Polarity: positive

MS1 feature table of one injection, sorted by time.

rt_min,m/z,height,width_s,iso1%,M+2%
16.47,100.508,1.9e1,3,-,-
16.47,485.480,1.6e1,4,-,-
16.47,708.497,1.4e1,4,-,-
16.48,413.267,4.7e1,3,-,-
16.48,506.468,3.6e1,4,-,-
16.48,480.456,3.1e1,7,-,-
16.48,186.144,2.2e1,7,-,-
16.48,774.783,1.6e1,5,-,-
16.49,619.588,7.1e1,10,-,-
16.49,567.566,5.8e1,2,-,-
16.49,484.484,3.7e1,15,-,-
16.49,712.672,3.6e1,5,-,-
16.49,492.446,2.5e1,6,-,-
16.49,685.438,2.4e1,7,-,-
16.49,841.786,1.1e1,4,-,-
16.50,630.598,6.9e1,7,-,-
16.50,684.629,3.5e1,5,-,-
16.50,498.902,3.4e1,6,-,-
16.50,750.538,2.9e1,4,-,-
16.50,738.670,2.3e1,4,-,-
16.50,666.808,1.9e1,5,-,-
16.50,639.534,1.7e1,5,-,-
16.50,723.742,1.3e1,3,-,-
16.51,494.473,4.6e1,5,-,-
16.51,558.496,3.9e1,9,-,-
16.51,143.068,1.7e1,11,-,-
16.51,750.511,1.6e1,6,-,-
16.51,112.111,1.1e1,5,-,-
16.51,617.582,5.5e1,7,-,-
16.51,563.523,5.1e1,10,-,-
16.51,702.688,4.3e1,6,-,-
16.51,443.327,3.5e1,6,-,-
16.51,486.489,1.9e1,5,-,-
16.51,217.100,1.7e1,5,-,-
16.51,170.095,1.7e1,12,-,-
16.51,799.739,1.2e1,4,-,-
16.52,546.498,5.6e1,7,-,-
16.52,599.523,2.8e1,3,-,-
16.52,470.472,2.3e1,7,-,-
16.52,143.956,1.9e1,7,-,-
